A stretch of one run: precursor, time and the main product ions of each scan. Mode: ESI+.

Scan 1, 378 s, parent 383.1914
strong (>30%): 349.015 381.219 267.156 233.115 327.143 161.131 267.951 344.021 301.133 361.186 381.266 310.211 207.059 321.281 181.035
medium (5-30%): 341.195

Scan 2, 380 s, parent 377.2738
strong (>30%): 140.037 227.196
medium (5-30%): 228.203 297.236 217.194 225.214 245.886 235.073 242.902 359.265 295.876 375.205 299.891 375.370 320.885 339.258 360.280
weak (<5%): 163.974

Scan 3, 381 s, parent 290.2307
strong (>30%): 227.201
medium (5-30%): 228.203 183.172
weak (<5%): 227.254 110.106 239.937 271.242 95.081 232.210 97.099 253.005 268.905 212.992 232.133

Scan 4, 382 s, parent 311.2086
strong (>30%): 177.058 309.337 269.952 242.939 309.174 291.942 252.905 237.218 111.114

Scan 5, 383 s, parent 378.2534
strong (>30%): 140.036
medium (5-30%): 141.037 363.302 338.884 199.061
weak (<5%): 252.874 297.887 109.063 273.183 301.365 343.387 363.033

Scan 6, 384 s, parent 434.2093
strong (>30%): 416.216
medium (5-30%): 293.140 418.208 300.922 382.683 417.254 417.219 407.189 150.018 303.838 177.987 277.855 386.919 402.700 233.143 233.070 89.058 419.148 304.874 415.191 432.283 415.248 400.226 418.167 193.945 399.898
weak (<5%): 213.121 334.263

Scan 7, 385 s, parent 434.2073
strong (>30%): 118.086 416.213 98.983 431.192 277.807 318.161 417.235 299.900 222.977 394.174 233.062 406.874 355.280 132.086 291.030 344.991 415.256 426.746 296.111 205.145 370.080 191.105 201.968 255.000 281.071 368.236 265.049 285.180

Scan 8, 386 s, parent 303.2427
strong (>30%): 285.243 211.206 95.084
medium (5-30%): 111.117 212.213 109.099 286.240 283.251 161.992 137.132 173.166 272.873 285.289 225.115
weak (<5%): 81.069 232.968 255.199 286.817 248.248 268.197

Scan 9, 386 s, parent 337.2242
strong (>30%): 214.124 296.910 123.039 284.858 335.300 287.827 223.151 314.845 299.900 312.886 119.080 184.074 293.907 320.956

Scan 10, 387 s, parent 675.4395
strong (>30%): 144.071 177.113 151.169 630.774 511.737 327.226 290.160 504.766 340.257 424.773 299.929 456.813 517.221 470.342 647.612 251.098 509.423 89.057 231.088 636.610 392.811 673.504 265.167 514.313 437.309 459.847 471.239 485.255

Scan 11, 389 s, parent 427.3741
strong (>30%): 324.325
medium (5-30%): 325.328
weak (<5%): 326.328

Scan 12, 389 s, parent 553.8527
strong (>30%): 478.268 133.083 551.353 284.137 89.071 147.111 335.762 439.145 531.852 390.818 527.494 276.991 302.894 545.845 547.339 385.237 297.240 475.288 540.748 525.163 199.134 519.508 288.921 450.941 189.108 453.001 376.193 525.275

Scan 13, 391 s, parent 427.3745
strong (>30%): 324.325
medium (5-30%): 325.328 309.273
weak (<5%): 326.329 176.882 368.879 270.024 147.114

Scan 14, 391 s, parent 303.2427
strong (>30%): 211.205 285.242
medium (5-30%): 286.247 97.100 247.229 95.084 193.196 229.219 149.096 194.210 146.084 98.104
weak (<5%): 301.213 212.241 259.170 96.083 75.043 81.074 212.208 229.270 109.098 285.351 230.219 285.793

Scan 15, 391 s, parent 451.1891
strong (>30%): 433.192
medium (5-30%): 397.170 434.189 415.198 202.123 325.242 269.270 240.986 379.168 421.849 163.115 275.187 422.767 324.320 380.294 295.983 393.115 237.166 397.479 324.111 258.950 399.189 405.027 433.119 449.376 400.180 274.846 225.983

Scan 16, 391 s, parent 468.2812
strong (>30%): 89.057 210.121 466.292 177.113 424.705 309.276 188.099 465.792 199.042 355.731 232.128 422.168 355.239 289.199 434.269 309.237 465.291 134.087 311.244 277.215 311.186 99.985 297.127 201.007
medium (5-30%): 414.773 261.921 338.736 233.065

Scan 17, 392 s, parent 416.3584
strong (>30%): 283.261
medium (5-30%): 89.058 284.264 279.802 233.230 272.155 398.299 161.134 210.159 359.225 414.299 115.070 154.979 134.120 240.988 338.887 380.924 314.107 379.157 157.084 167.146 315.108 149.131 369.255 342.021 203.054 397.317 177.110

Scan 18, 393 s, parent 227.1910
strong (>30%): 209.189 109.099 135.116 149.131
medium (5-30%): 223.951 125.125 81.070 200.946 123.118 139.108 115.074 140.120 167.143 83.053 167.174 191.170

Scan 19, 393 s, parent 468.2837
strong (>30%): 360.858 461.001 354.913 451.209 458.223 283.172 209.155 433.182 133.084 440.417 219.210 243.060 465.796 294.010 374.865 460.953 429.215 309.279 386.262 446.851 255.157 303.177 391.236 229.200 148.103 264.267 368.238 466.230

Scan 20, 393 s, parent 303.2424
strong (>30%): 285.243 212.208 283.159
medium (5-30%): 286.243 211.207 85.090 181.103 123.115 189.042 211.226 299.102 281.067 109.100 248.217 271.927
weak (<5%): 286.286

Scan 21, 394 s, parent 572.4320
strong (>30%): 215.126 283.263 570.455
medium (5-30%): 89.059 284.267 216.125 428.830 543.837 481.806 521.353 458.988 470.967 334.316 319.046 452.231 233.066 548.544 541.652 277.197 217.131 570.372 287.991 388.349 570.505 195.137 554.422 310.913 99.078

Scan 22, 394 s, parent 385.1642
strong (>30%): 383.409 378.231 159.119 183.080 369.872 171.117 329.152 368.881 358.033 304.173 369.155 197.123 383.314 363.970 326.314 206.085 284.263 342.214 363.929 179.057

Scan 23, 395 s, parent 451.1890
strong (>30%): 433.191
medium (5-30%): 434.196 397.166 379.164 415.181 277.005 434.350 435.213 228.201 385.175 448.761 428.721 394.228 227.197 408.912 338.186 407.313 411.126 449.159 222.969 420.712 158.108 441.089 237.184 123.114 381.154 435.838 123.076

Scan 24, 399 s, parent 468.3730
strong (>30%): 451.363 452.369
medium (5-30%): 133.084 446.232 289.205 407.335 453.359 169.188 465.272 456.905 213.218 397.266 177.109 441.477 370.882 283.168 189.097 228.239 257.246 195.121 239.149 360.184 368.039 451.518
weak (<5%): 275.049 447.221 140.068 250.951

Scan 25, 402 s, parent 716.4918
strong (>30%): 227.200
medium (5-30%): 228.210 271.219 133.084 265.167 566.810 415.996
weak (<5%): 103.072 521.293 687.708 89.062 269.249 177.111 377.821 643.675 646.888 309.275 298.272 501.186 392.279 117.089 335.219 363.842 367.245 700.723 383.182 385.150 632.078

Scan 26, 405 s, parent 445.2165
strong (>30%): 443.332 443.391
medium (5-30%): 152.988 309.279 167.017 333.114 354.212 230.137 180.077 146.104 231.096 427.354
weak (<5%): 443.264 442.387 317.211 362.903 316.113 247.106 144.111 316.859 427.293 179.066 348.251 303.236 413.288 355.142 325.149 185.133

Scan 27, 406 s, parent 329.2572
strong (>30%): 237.221 219.209 311.259 121.102
medium (5-30%): 238.221 135.114 107.085 95.085 163.145 255.237 149.131 256.238 123.116 111.114 119.088 81.068 311.314 110.106 122.102 137.130 115.113 118.093 97.108 83.082
weak (<5%): 181.150 138.138 103.040 143.099

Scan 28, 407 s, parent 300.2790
strong (>30%): 298.344 283.267 282.277
medium (5-30%): 254.920 263.251 253.913 243.089 269.102 135.006 265.908 298.141 290.099
weak (<5%): 263.301

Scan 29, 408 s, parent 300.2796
strong (>30%): 298.347 240.165
medium (5-30%): 283.264 253.134 265.220 275.120 282.280 290.154 263.239 243.051 207.006

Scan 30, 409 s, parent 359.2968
strong (>30%): 297.238 218.189 235.189 357.286 321.944 296.288 217.188 343.279 232.220 83.086 199.041 316.300 146.079 318.997 323.910 271.221 357.146
medium (5-30%): 128.925 176.147

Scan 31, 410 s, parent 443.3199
strong (>30%): 309.285 434.264 398.346 420.768 133.109 229.172 285.238 372.880 388.842 441.290 414.899 441.189 238.073 339.225 358.892 341.233 399.240 289.238 287.188 241.140
medium (5-30%): 284.880 253.131 427.245 423.224 407.329 303.216 358.207 423.307

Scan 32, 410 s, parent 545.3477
strong (>30%): 425.231 227.191 462.283 283.178 228.197 185.122 111.114 133.088 508.001 363.032 405.176 467.151 207.109 283.269 237.118 529.563 261.145 339.236 421.300 311.294 368.877 399.241

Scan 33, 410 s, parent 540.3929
strong (>30%): 227.200
medium (5-30%): 228.203 103.075 519.002
weak (<5%): 137.092 283.265 492.967 133.085 325.023 312.147 498.488 481.156 427.212 480.921 105.068 197.134 437.480 516.479 273.007 315.254 299.068 536.999 286.243 334.079 523.231 222.982 396.243 254.162

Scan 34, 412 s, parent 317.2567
strong (>30%): 299.258 225.220
medium (5-30%): 297.173 279.168 300.261 151.146 261.245 99.129 298.181 85.100 125.129 299.199 97.097 209.073 226.226 153.169 315.268 242.219 315.177 298.256
weak (<5%): 290.124 109.096 293.116 123.118 303.824

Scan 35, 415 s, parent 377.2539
strong (>30%): 375.710 278.872 359.217 191.060 187.157 192.134 332.889 375.191 331.212 303.165 365.220
medium (5-30%): 195.122

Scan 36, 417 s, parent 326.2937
strong (>30%): 324.359 321.200 290.178 308.289 121.101 309.279 265.257 291.228 96.087 90.052 304.191 93.070 231.084 310.299 303.197 307.081 308.264 149.133 306.283 307.178
medium (5-30%): 258.746 322.173

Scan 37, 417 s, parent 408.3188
strong (>30%): 227.199
medium (5-30%): 228.203 391.298 103.074 391.349
weak (<5%): 227.156 215.191 147.102 296.202 312.869 167.010 118.084 370.853 241.940 232.938 315.856 187.999 151.142 350.860 376.281 181.081 321.194 149.024

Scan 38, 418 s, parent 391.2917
strong (>30%): 227.199
medium (5-30%): 103.075 149.024 295.190 303.179 228.202 267.161 247.226 329.974 378.006 289.153 172.986 97.099 389.245 288.085 331.221 331.162
weak (<5%): 373.226 342.189 227.849 346.155 313.815 187.785 330.939

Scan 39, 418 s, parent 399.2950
strong (>30%): 296.293 311.292 280.165 382.330 267.183 133.091 303.216 276.046 353.083 288.098 304.011
medium (5-30%): 267.157 282.071 397.255 365.189 284.271 282.965 248.948 259.212 174.081 284.762

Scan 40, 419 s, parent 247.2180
strong (>30%): 229.216
medium (5-30%): 230.223 89.060
weak (<5%): 103.074 89.099 205.144 127.112 163.151 109.098 103.097 173.157 139.112 211.207 111.077 118.095

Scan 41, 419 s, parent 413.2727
strong (>30%): 366.256 411.105 390.097 301.248 331.211 371.234 201.012 293.225 265.986 301.136 189.014 303.185 366.290 311.276 359.247 385.361 397.273 316.163 273.172 391.176 213.057
medium (5-30%): 366.418 411.234 407.055 209.172 379.730

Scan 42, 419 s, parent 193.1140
strong (>30%): 109.101 123.113 95.083 116.001 167.064 97.990 134.017
medium (5-30%): 150.943 174.969

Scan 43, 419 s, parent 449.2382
strong (>30%): 369.296
medium (5-30%): 370.301 255.228
weak (<5%): 447.297 371.298 392.257 298.186 447.265 335.686 322.982 153.100 271.155 413.337 266.056

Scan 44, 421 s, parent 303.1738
strong (>30%): 285.177 273.145 211.958 173.056 261.133 267.148 301.214
medium (5-30%): 269.203 201.161 301.134

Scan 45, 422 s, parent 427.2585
strong (>30%): 347.316
medium (5-30%): 133.087 151.096 198.230 348.314 425.286 424.232 309.279 143.111 112.044 357.233 405.224 410.214 240.114 195.083 220.933 336.319 90.977 329.297 337.962 411.316 324.326 385.270 283.254 295.183 349.315
weak (<5%): 358.242 372.835

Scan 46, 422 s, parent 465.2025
strong (>30%): 369.287 378.257 281.246 385.250 233.065 359.248 401.261 271.931 289.207 376.348 337.204 287.140 235.106 311.290 301.170 331.220 269.176 256.232 255.232 303.184 338.067 373.123 403.195 463.159 370.305 253.181 366.318 223.061

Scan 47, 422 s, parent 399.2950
strong (>30%): 397.310 268.835 273.105 364.869 379.912 303.190 314.142 163.025 296.296 199.152 397.686
medium (5-30%): 333.859 339.260 366.350 314.253

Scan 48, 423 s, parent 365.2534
strong (>30%): 157.098 253.206
medium (5-30%): 159.117 158.101 307.257 281.084 326.206 363.308 344.177 363.197 326.998 347.060
weak (<5%): 109.098

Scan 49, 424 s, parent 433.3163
strong (>30%): 415.322 305.242 416.319 145.104 212.933 233.074 415.375 159.115 369.317 151.071 397.323 286.191 193.123 373.342
medium (5-30%): 201.157 358.847 107.082 233.153 245.235 425.667 417.313 277.185 133.085 306.250 282.145 342.249 153.121 182.953

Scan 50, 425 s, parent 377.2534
strong (>30%): 328.164 174.971 326.913 370.239 190.112 325.285 375.281 332.826 288.064 182.090 213.019 287.049 281.870
medium (5-30%): 366.838 270.878 109.081 182.996

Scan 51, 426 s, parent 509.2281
strong (>30%): 271.192 448.297 447.303 359.241 490.821 371.228 429.294 306.896 253.180 498.522 427.478 507.332 255.241 309.276 289.203 445.299 360.250 228.069 316.216 269.175 201.151 239.167 370.885 177.064 254.168 290.200 179.127 404.489

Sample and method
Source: Homo sapiens
Instrument: maXis
Preparation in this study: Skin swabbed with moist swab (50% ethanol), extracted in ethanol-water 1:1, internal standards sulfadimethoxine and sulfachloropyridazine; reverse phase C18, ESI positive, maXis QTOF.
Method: C18 reverse phase, ESI positive, maXis
Extract: ethanol-water 1:1
Clinical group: healthy
Material: facial skin swab
Study: Shiseido skin samples
Keywords: skin, beauty products
